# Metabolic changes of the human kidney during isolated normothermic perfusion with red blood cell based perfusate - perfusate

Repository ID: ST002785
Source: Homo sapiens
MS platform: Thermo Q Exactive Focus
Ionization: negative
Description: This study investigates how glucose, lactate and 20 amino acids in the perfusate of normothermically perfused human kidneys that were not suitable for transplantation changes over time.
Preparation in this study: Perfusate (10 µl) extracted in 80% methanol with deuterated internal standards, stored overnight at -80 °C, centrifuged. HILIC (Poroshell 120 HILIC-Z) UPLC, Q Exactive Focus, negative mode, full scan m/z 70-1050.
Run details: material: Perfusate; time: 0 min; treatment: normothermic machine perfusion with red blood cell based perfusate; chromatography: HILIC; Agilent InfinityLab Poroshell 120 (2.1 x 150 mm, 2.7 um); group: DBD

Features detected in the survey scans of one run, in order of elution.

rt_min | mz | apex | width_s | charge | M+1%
11.28 | 357.103 | 4.1e4 | 21 | - | -
11.29 | 96.986 | 3.7e4 | 3 | - | -
11.29 | 125.900 | 3.1e4 | 6 | - | -
11.30 | 119.070 | 3.8e4 | 1 | - | -
11.31 | 168.975 | 3.5e4 | 16 | - | -
11.32 | 186.985 | 1.3e5 | 19 | - | -
11.32 | 165.983 | 3.1e4 | 17 | - | -
11.33 | 187.024 | 5.5e4 | 13 | - | -
11.33 | 288.200 | 3.5e4 | 7 | - | -
11.33 | 140.917 | 1.0e5 | 15 | - | -
11.33 | 96.986 | 3.6e4 | 8 | - | -
11.34 | 166.980 | 5.9e4 | 13 | - | -
11.34 | 250.878 | 3.0e4 | 18 | - | -
11.35 | 387.997 | 1.5e5 | 11 | 1 | 25
11.35 | 241.002 | 3.1e4 | 4 | - | -
11.35 | 157.006 | 7.5e4 | 91 | - | -
11.35 | 228.876 | 3.3e4 | 14 | - | -
11.35 | 198.077 | 3.1e4 | 11 | - | -
11.35 | 125.024 | 3.0e4 | 16 | - | -
11.36 | 461.980 | 1.2e5 | 9 | 1 | 17
11.36 | 418.031 | 9.1e4 | 9 | - | -
11.36 | 119.070 | 4.5e4 | 3 | - | -
11.36 | 122.033 | 3.8e4 | 12 | - | -
11.36 | 119.001 | 3.3e4 | 6 | - | -
11.36 | 575.158 | 3.2e4 | 8 | - | -
11.36 | 420.027 | 3.1e4 | 8 | - | -
11.37 | 122.907 | 6.8e4 | 15 | - | -
11.37 | 310.054 | 6.3e4 | 9 | - | -
11.37 | 173.072 | 4.5e4 | 43 | - | -
11.37 | 122.025 | 3.6e4 | 59 | - | -
11.37 | 144.066 | 3.1e4 | 17 | - | -
11.37 | 167.011 | 3.2e4 | 11 | - | -
11.38 | 175.036 | 1.2e5 | 12 | - | -
11.38 | 226.072 | 4.4e4 | 11 | - | -
11.38 | 125.900 | 3.3e4 | 3 | - | -
11.38 | 126.056 | 7.1e4 | 11 | - | -
11.39 | 154.947 | 3.5e4 | 17 | - | -
11.40 | 185.989 | 6.4e4 | 19 | - | -
11.40 | 154.062 | 5.5e4 | 17 | - | -
11.40 | 184.994 | 4.9e4 | 33 | - | -
11.40 | 181.009 | 3.6e4 | 18 | - | -
11.41 | 119.069 | 5.1e4 | 7 | - | -
11.41 | 210.992 | 5.7e4 | 16 | - | -
11.41 | 76.970 | 5.0e4 | 28 | - | -
11.41 | 252.876 | 3.1e4 | 19 | - | -
11.41 | 212.971 | 2.9e4 | 11 | - | -
11.41 | 147.946 | 2.8e4 | 45 | - | -
11.42 | 172.958 | 2.5e5 | 20 | - | -
11.42 | 98.972 | 1.6e5 | 20 | - | -
11.42 | 555.153 | 1.0e5 | 20 | 1 | 28
11.42 | 205.071 | 9.8e4 | 25 | - | -
11.42 | 110.985 | 8.9e4 | 16 | - | -
11.42 | 142.979 | 8.7e4 | 18 | - | -
11.42 | 370.061 | 6.7e4 | 17 | - | -
11.42 | 237.894 | 5.1e4 | 11 | - | -
11.42 | 235.896 | 4.8e4 | 14 | - | -
11.42 | 364.055 | 4.3e4 | 20 | - | -
11.42 | 206.928 | 2.8e4 | 18 | - | -
11.43 | 151.026 | 6.2e4 | 15 | - | -
11.43 | 96.977 | 4.6e4 | 22 | - | -
11.43 | 436.059 | 4.2e4 | 19 | - | -
11.43 | 229.119 | 6.9e4 | 16 | - | -
11.43 | 232.979 | 5.8e4 | 20 | - | -
11.44 | 235.953 | 1.0e5 | 9 | - | -
11.44 | 247.990 | 9.9e4 | 10 | - | -
11.44 | 159.078 | 7.4e4 | 12 | - | -
11.44 | 615.174 | 5.4e4 | 21 | - | -
11.44 | 308.060 | 4.6e4 | 18 | - | -
11.44 | 229.002 | 3.5e4 | 19 | - | -
11.45 | 331.114 | 6.3e4 | 9 | - | -
11.45 | 237.949 | 5.3e4 | 9 | - | -
11.45 | 202.945 | 4.6e4 | 16 | - | -
11.45 | 292.114 | 3.7e4 | 10 | - | -
11.45 | 144.975 | 3.6e4 | 23 | - | -
11.45 | 114.934 | 3.4e4 | 33 | - | -
11.45 | 195.051 | 5.1e4 | 35 | - | -
11.45 | 225.008 | 4.6e4 | 10 | - | -
11.46 | 173.957 | 2.8e4 | 22 | - | -
11.46 | 166.015 | 3.4e4 | 14 | - | -
11.47 | 202.035 | 9.5e4 | 18 | - | -
11.48 | 100.985 | 8.0e4 | 22 | - | -
11.48 | 142.996 | 8.0e4 | 85 | - | -
11.48 | 122.033 | 4.4e4 | 3 | - | -
11.48 | 119.001 | 3.4e4 | 2 | - | -
11.48 | 125.900 | 3.1e4 | 6 | - | -
11.49 | 311.086 | 1.1e5 | 8 | - | -
11.49 | 189.088 | 7.7e4 | 8 | - | -
11.49 | 159.078 | 7.1e4 | 7 | - | -
11.49 | 143.915 | 4.8e4 | 17 | - | -
11.49 | 349.074 | 3.7e4 | 18 | - | -
11.50 | 576.189 | 7.3e4 | 8 | 1 | 25
11.50 | 463.012 | 5.8e4 | 8 | - | -
11.50 | 419.062 | 5.0e4 | 6 | - | -
11.50 | 218.030 | 4.2e4 | 8 | - | -
11.50 | 465.010 | 6.3e4 | 7 | - | -
11.51 | 96.976 | 9.3e4 | 34 | - | -
11.51 | 140.986 | 5.2e4 | 19 | - | -
11.51 | 95.980 | 9.3e4 | 27 | - | -
11.52 | 158.993 | 1.2e5 | 12 | - | -
11.53 | 78.959 | 2.0e5 | 4 | - | -
11.53 | 145.098 | 1.3e5 | 146 | - | -
11.53 | 191.056 | 1.1e5 | 16 | - | -
11.53 | 192.911 | 5.7e4 | 12 | - | -
11.53 | 281.014 | 3.3e4 | 10 | - | -
11.53 | 167.057 | 1.4e5 | 66 | - | -
11.53 | 245.015 | 4.9e4 | 38 | - | -
11.53 | 272.096 | 3.6e4 | 8 | - | -
11.54 | 157.014 | 3.3e4 | 7 | - | -
11.54 | 175.024 | 2.5e5 | 11 | 1 | 8
11.54 | 189.077 | 6.9e4 | 15 | - | -
11.54 | 389.029 | 6.3e4 | 7 | - | -
11.54 | 159.965 | 4.6e4 | 5 | - | -
11.54 | 203.056 | 4.5e4 | 13 | - | -
11.54 | 252.924 | 4.4e4 | 5 | - | -
11.54 | 228.004 | 4.3e4 | 24 | - | -
11.54 | 246.062 | 3.6e4 | 4 | - | -
11.54 | 266.998 | 3.5e4 | 12 | - | -
11.55 | 290.088 | 2.1e5 | 9 | - | -
11.55 | 195.906 | 1.7e5 | 12 | - | -
11.55 | 156.005 | 1.2e5 | 199 | - | -
11.55 | 204.015 | 5.4e4 | 5 | - | -
11.55 | 159.030 | 4.5e4 | 24 | - | -
11.55 | 306.083 | 3.7e4 | 9 | - | -
11.55 | 154.014 | 3.5e4 | 19 | - | -
11.56 | 163.025 | 2.6e5 | 17 | 1 | 7
11.56 | 315.041 | 1.7e5 | 20 | 1 | 17
11.56 | 371.086 | 1.6e5 | 6 | - | -
11.56 | 162.041 | 1.2e5 | 9 | - | -
11.56 | 203.067 | 5.4e4 | 9 | - | -
11.56 | 284.919 | 3.8e4 | 11 | - | -
11.56 | 168.050 | 1.2e5 | 64 | - | -
11.56 | 178.972 | 1.1e5 | 9 | - | -
11.56 | 167.983 | 8.4e4 | 37 | - | -
11.56 | 190.035 | 6.3e4 | 12 | - | -
11.56 | 246.950 | 4.5e4 | 7 | - | -
11.56 | 386.049 | 3.8e4 | 5 | - | -
11.56 | 236.929 | 3.8e4 | 5 | - | -
11.57 | 373.065 | 2.0e5 | 4 | 1 | 10
11.57 | 194.946 | 1.6e5 | 6 | - | -
11.57 | 389.060 | 1.2e5 | 4 | - | -
11.57 | 176.936 | 5.4e4 | 4 | - | -
11.57 | 272.883 | 4.6e4 | 11 | - | -
11.57 | 189.004 | 4.0e4 | 12 | - | -
11.57 | 184.985 | 3.7e4 | 6 | - | -
11.58 | 178.951 | 6.4e4 | 4 | - | -
11.58 | 274.872 | 6.2e4 | 3 | - | -
11.58 | 238.918 | 5.5e4 | 3 | - | -
11.58 | 254.913 | 5.2e4 | 4 | - | -
11.58 | 258.877 | 4.4e4 | 3 | - | -
11.58 | 119.070 | 4.1e4 | 2 | - | -
11.58 | 294.993 | 3.6e4 | 3 | - | -
11.58 | 203.019 | 3.4e4 | 5 | - | -
11.58 | 178.905 | 3.1e4 | 4 | - | -
11.58 | 222.923 | 3.1e4 | 2 | - | -
11.58 | 197.895 | 5.6e4 | 3 | - | -
11.58 | 288.949 | 5.0e4 | 3 | - | -
11.58 | 232.998 | 4.3e4 | 7 | - | -
11.58 | 210.910 | 3.3e4 | 7 | - | -
11.59 | 330.911 | 5.4e4 | 2 | - | -
11.59 | 125.900 | 3.5e4 | 7 | - | -
11.59 | 312.900 | 3.4e4 | 2 | - | -
11.59 | 234.933 | 1.8e5 | 2 | - | -
11.59 | 314.899 | 1.3e5 | 4 | - | -
11.59 | 314.889 | 1.1e5 | 2 | - | -
11.59 | 386.039 | 1.1e5 | 3 | 1 | 20
11.59 | 389.049 | 9.6e4 | 2 | - | -
11.59 | 291.108 | 5.0e4 | 2 | - | -
11.59 | 181.900 | 4.8e4 | 5 | - | -
11.59 | 298.895 | 4.2e4 | 2 | - | -
11.59 | 194.937 | 3.4e4 | 2 | - | -
11.59 | 151.061 | 2.8e4 | 20 | - | -
11.60 | 159.077 | 3.6e4 | 2 | - | -
11.61 | 140.986 | 4.6e4 | 2 | - | -
11.62 | 111.947 | 3.1e4 | 33 | - | -
11.62 | 484.024 | 4.0e4 | 4 | - | -
11.62 | 222.955 | 4.0e4 | 2 | - | -
11.63 | 123.902 | 1.0e5 | 60 | - | -
11.63 | 294.915 | 6.9e4 | 5 | - | -
11.64 | 378.912 | 8.5e4 | 3 | - | -
11.64 | 270.908 | 1.3e5 | 8 | - | -
11.64 | 236.971 | 5.8e4 | 2 | - | -
11.64 | 292.926 | 5.5e4 | 4 | - | -
11.64 | 89.991 | 5.1e4 | 5 | - | -
11.64 | 96.986 | 4.5e4 | 4 | - | -
11.64 | 79.957 | 2.9e4 | 2 | - | -
11.65 | 504.994 | 4.9e4 | 3 | - | -
11.65 | 79.966 | 4.8e4 | 2 | - | -
11.66 | 446.872 | 7.0e4 | 2 | - | -
11.66 | 78.956 | 6.7e4 | 3 | - | -
11.67 | 171.140 | 1.1e5 | 2 | - | -
11.67 | 87.045 | 5.5e4 | 5 | - | -
11.67 | 450.844 | 1.1e5 | 2 | - | -
11.68 | 584.975 | 1.6e5 | 6 | - | -
11.68 | 174.899 | 2.2e5 | 3 | - | -
11.68 | 161.046 | 1.5e5 | 4 | - | -
11.69 | 348.865 | 1.2e5 | 4 | - | -
11.69 | 165.040 | 1.1e5 | 3 | - | -
11.69 | 935.890 | 9.6e4 | 3 | - | -
11.69 | 902.749 | 9.5e4 | 3 | - | -
11.69 | 751.834 | 9.4e4 | 2 | - | -
11.70 | 640.003 | 1.8e5 | 16 | - | -
11.70 | 467.362 | 1.6e5 | 3 | - | -
11.70 | 354.928 | 8.2e4 | 2 | - | -
11.71 | 234.975 | 2.2e5 | 18 | - | -
11.71 | 149.009 | 1.8e5 | 6 | - | -
11.71 | 388.867 | 1.7e5 | 10 | - | -
11.71 | 615.367 | 1.1e5 | 4 | - | -
11.71 | 79.966 | 1.0e5 | 7 | - | -
11.71 | 93.981 | 1.0e5 | 4 | - | -
11.71 | 366.982 | 1.9e5 | 3 | - | -
11.71 | 555.843 | 1.6e5 | 2 | - | -
11.71 | 111.009 | 1.3e5 | 5 | - | -
11.72 | 272.887 | 2.3e5 | 4 | - | -
11.72 | 199.957 | 2.1e5 | 5 | - | -
11.72 | 731.892 | 1.7e5 | 4 | - | -
11.72 | 467.861 | 1.4e5 | 3 | - | -
11.72 | 758.765 | 1.0e5 | 3 | - | -
11.72 | 177.964 | 2.5e5 | 4 | - | -
11.72 | 133.014 | 2.4e5 | 3 | - | -
11.72 | 724.827 | 2.3e5 | 8 | - | -
11.73 | 819.871 | 2.2e5 | 8 | 2 | 94
11.73 | 360.949 | 1.5e5 | 4 | - | -
11.73 | 186.929 | 1.5e5 | 4 | - | -
11.73 | 584.799 | 1.8e5 | 10 | - | -
11.73 | 731.305 | 1.3e5 | 3 | - | -
11.73 | 76.978 | 1.2e5 | 8 | - | -
11.74 | 205.035 | 2.5e5 | 14 | - | -
11.74 | 445.034 | 2.4e5 | 14 | - | -
11.74 | 879.308 | 2.2e5 | 7 | - | -
11.74 | 467.047 | 1.5e5 | 9 | - | -
11.74 | 813.964 | 1.5e5 | 8 | - | -
11.74 | 643.825 | 1.1e5 | 3 | - | -
11.74 | 85.029 | 9.6e4 | 1 | - | -
11.75 | 133.050 | 1.1e5 | 3 | - | -
11.75 | 534.870 | 2.0e5 | 14 | - | -
11.75 | 70.419 | 1.2e5 | 14 | - | -
11.76 | 714.818 | 2.5e5 | 4 | - | -
11.76 | 642.824 | 1.4e5 | 6 | 2 | 116
11.76 | 636.823 | 1.2e5 | 3 | - | -
11.77 | 372.890 | 1.7e5 | 11 | - | -
11.77 | 802.798 | 1.5e5 | 7 | - | -
11.77 | 902.748 | 1.2e5 | 3 | - | -
11.78 | 801.816 | 2.2e5 | 8 | - | -
11.78 | 256.947 | 2.1e5 | 13 | - | -
11.78 | 149.009 | 1.5e5 | 2 | - | -
11.78 | 935.892 | 1.5e5 | 5 | - | -
11.78 | 142.020 | 9.5e4 | 2 | - | -
11.78 | 86.974 | 2.2e5 | 8 | - | -
11.78 | 348.865 | 1.9e5 | 4 | - | -
11.78 | 759.762 | 1.1e5 | 5 | - | -
11.79 | 287.082 | 1.7e5 | 2 | - | -
11.79 | 252.944 | 1.2e5 | 4 | - | -
11.79 | 357.910 | 2.3e5 | 11 | - | -
11.79 | 908.350 | 1.7e5 | 9 | - | -
11.80 | 615.368 | 1.9e5 | 2 | - | -
11.80 | 731.893 | 1.6e5 | 2 | - | -
11.80 | 1001.785 | 1.4e5 | 5 | - | -
11.80 | 548.844 | 2.2e5 | 10 | - | -
11.81 | 403.832 | 2.6e5 | 14 | - | -
11.81 | 394.836 | 2.4e5 | 16 | - | -
11.81 | 974.274 | 1.4e5 | 13 | - | -
11.81 | 967.285 | 1.3e5 | 3 | - | -
11.81 | 636.823 | 1.7e5 | 3 | - | -
11.82 | 907.851 | 1.5e5 | 6 | - | -
11.82 | 290.107 | 7.5e4 | 3 | - | -
11.83 | 568.839 | 2.3e5 | 7 | - | -
11.83 | 450.845 | 1.9e5 | 7 | - | -
11.83 | 177.964 | 1.8e5 | 9 | - | -
11.83 | 366.982 | 1.5e5 | 9 | - | -
11.83 | 93.981 | 1.3e5 | 5 | - | -
11.83 | 350.049 | 1.1e5 | 2 | - | -
11.83 | 467.046 | 1.0e5 | 8 | - | -
11.84 | 84.009 | 7.6e4 | 2 | - | -
11.84 | 570.800 | 2.2e5 | 14 | - | -
11.85 | 103.040 | 1.3e5 | 8 | - | -
11.85 | 121.039 | 2.6e5 | 51 | - | -
11.85 | 177.040 | 1.7e5 | 10 | - | -
11.85 | 446.027 | 1.2e5 | 3 | - | -
11.85 | 109.041 | 1.0e5 | 3 | - | -
11.85 | 79.966 | 8.7e4 | 6 | - | -
11.86 | 412.847 | 1.5e5 | 11 | - | -
11.86 | 313.355 | 1.3e5 | 7 | - | -
11.87 | 199.957 | 2.3e5 | 9 | - | -
11.87 | 186.929 | 1.5e5 | 8 | - | -
11.87 | 538.858 | 1.4e5 | 2 | - | -
11.87 | 342.938 | 1.3e5 | 7 | - | -
11.87 | 394.872 | 1.1e5 | 10 | - | -
11.87 | 268.938 | 1.2e5 | 5 | - | -
11.88 | 272.887 | 1.8e5 | 22 | - | -
11.88 | 935.892 | 1.0e5 | 6 | - | -
11.89 | 214.071 | 1.4e5 | 3 | - | -
11.89 | 162.893 | 1.4e5 | 12 | - | -
11.89 | 159.893 | 1.2e5 | 11 | - | -
11.89 | 819.870 | 1.2e5 | 5 | - | -
11.90 | 201.412 | 2.4e5 | 12 | - | -
11.90 | 467.362 | 1.5e5 | 7 | - | -
11.90 | 465.041 | 1.2e5 | 8 | - | -
11.90 | 714.817 | 9.8e4 | 2 | - | -
11.90 | 813.964 | 8.9e4 | 3 | - | -
11.90 | 284.267 | 1.4e5 | 41 | - | -
11.90 | 436.883 | 9.2e4 | 2 | - | -
11.91 | 144.111 | 1.2e5 | 4 | - | -
11.91 | 171.139 | 1.0e5 | 6 | - | -
11.91 | 446.027 | 9.4e4 | 8 | - | -
11.91 | 227.201 | 1.3e5 | 7 | - | -
11.91 | 902.749 | 1.2e5 | 3 | - | -
11.92 | 217.002 | 1.2e5 | 3 | - | -
11.92 | 163.087 | 1.1e5 | 3 | - | -
11.92 | 85.029 | 8.5e4 | 17 | - | -
11.93 | 348.816 | 1.2e5 | 7 | - | -
11.93 | 329.029 | 8.9e4 | 11 | - | -
11.93 | 302.836 | 8.3e4 | 4 | - | -
11.93 | 294.998 | 7.7e4 | 12 | - | -
11.93 | 270.908 | 9.9e4 | 8 | - | -
11.93 | 115.076 | 9.8e4 | 9 | - | -
11.94 | 177.964 | 1.2e5 | 4 | - | -
11.94 | 123.022 | 1.0e5 | 32 | - | -
11.94 | 115.003 | 7.8e4 | 7 | - | -
11.94 | 889.795 | 5.6e4 | 6 | - | -
11.95 | 394.882 | 4.9e4 | 2 | - | -
11.95 | 74.033 | 4.2e4 | 12 | - | -
11.95 | 194.410 | 1.4e5 | 8 | - | -
11.95 | 276.880 | 9.1e4 | 11 | - | -
11.95 | 436.884 | 6.3e4 | 5 | - | -
11.96 | 165.951 | 1.2e5 | 19 | - | -
11.96 | 354.928 | 5.4e4 | 3 | - | -
11.96 | 118.999 | 5.4e4 | 8 | - | -
11.96 | 149.071 | 5.3e4 | 4 | - | -
11.97 | 193.911 | 1.3e5 | 14 | - | -
11.97 | 159.102 | 1.1e5 | 7 | - | -
11.97 | 160.893 | 7.6e4 | 3 | - | -
11.97 | 312.900 | 5.4e4 | 6 | - | -
11.98 | 801.817 | 1.0e5 | 3 | - | -
11.98 | 902.748 | 6.0e4 | 5 | - | -
11.98 | 129.092 | 7.6e4 | 3 | - | -
11.98 | 813.963 | 7.4e4 | 3 | - | -
11.98 | 90.028 | 6.0e4 | 4 | - | -
11.98 | 139.081 | 4.7e4 | 4 | - | -
11.99 | 484.025 | 5.1e4 | 2 | - | -
11.99 | 156.894 | 1.6e5 | 10 | - | -
11.99 | 350.749 | 1.0e5 | 7 | - | -
11.99 | 217.003 | 9.8e4 | 27 | - | -
11.99 | 974.272 | 4.5e4 | 3 | - | -
12.00 | 802.798 | 7.9e4 | 5 | - | -
12.00 | 182.094 | 7.4e4 | 5 | - | -
12.00 | 160.892 | 7.4e4 | 2 | - | -
12.00 | 174.906 | 2.0e5 | 4 | - | -
12.01 | 350.739 | 1.2e5 | 7 | - | -
12.01 | 136.991 | 5.3e4 | 18 | - | -
12.01 | 119.000 | 5.6e4 | 13 | - | -
12.01 | 254.370 | 4.2e4 | 4 | - | -
12.02 | 175.006 | 1.7e5 | 9 | - | -
12.02 | 171.103 | 9.9e4 | 3 | - | -
12.02 | 162.982 | 7.4e4 | 32 | - | -
12.02 | 96.960 | 5.5e4 | 6 | - | -
12.02 | 306.376 | 1.2e5 | 16 | - | -
12.02 | 201.026 | 7.7e4 | 4 | - | -
12.02 | 256.871 | 6.6e4 | 14 | - | -
12.02 | 96.977 | 3.6e4 | 4 | - | -
12.02 | 374.907 | 3.6e4 | 3 | - | -
12.02 | 135.045 | 3.2e4 | 6 | - | -
12.03 | 99.006 | 1.5e5 | 10 | - | -
12.03 | 171.139 | 1.0e5 | 3 | - | -
12.03 | 161.046 | 9.2e4 | 7 | - | -
12.03 | 171.102 | 8.7e4 | 10 | - | -
12.03 | 113.024 | 4.5e4 | 4 | - | -
12.03 | 887.319 | 4.6e4 | 3 | - | -
12.05 | 307.876 | 1.9e5 | 8 | - | -
12.05 | 205.159 | 6.1e4 | 3 | - | -
12.05 | 294.890 | 5.4e4 | 4 | - | -
12.05 | 306.875 | 2.1e5 | 11 | - | -
12.05 | 111.020 | 4.5e4 | 27 | - | -
12.06 | 196.914 | 2.3e5 | 14 | - | -
12.06 | 202.948 | 9.1e4 | 3 | - | -
12.06 | 182.093 | 8.0e4 | 2 | - | -
12.06 | 157.005 | 7.1e4 | 6 | - | -
12.06 | 156.012 | 5.2e4 | 7 | - | -
12.06 | 612.757 | 5.0e4 | 6 | - | -
12.06 | 280.389 | 4.8e4 | 2 | - | -
12.06 | 484.024 | 6.0e4 | 3 | - | -
12.06 | 79.966 | 3.6e4 | 8 | - | -
12.07 | 174.899 | 1.3e5 | 3 | - | -
12.07 | 157.087 | 7.3e4 | 5 | - | -
12.07 | 897.783 | 7.3e4 | 5 | - | -
12.07 | 125.900 | 5.9e4 | 16 | - | -
12.07 | 310.898 | 4.3e4 | 5 | - | -
12.07 | 393.856 | 1.0e5 | 2 | - | -
12.07 | 167.057 | 9.5e4 | 29 | - | -
12.07 | 721.823 | 7.9e4 | 9 | - | -
12.08 | 174.907 | 1.2e5 | 14 | - | -
12.08 | 171.139 | 8.8e4 | 3 | - | -
12.08 | 241.217 | 4.9e4 | 28 | - | -
12.08 | 308.877 | 3.9e4 | 3 | - | -
12.08 | 151.039 | 2.9e4 | 5 | - | -
12.08 | 182.093 | 8.1e4 | 6 | - | -
12.08 | 164.011 | 6.7e4 | 4 | - | -
12.08 | 149.108 | 3.8e4 | 2 | - | -
12.09 | 205.034 | 7.3e4 | 2 | - | -
12.09 | 797.889 | 4.7e4 | 12 | - | -
12.09 | 151.040 | 3.0e4 | 2 | - | -
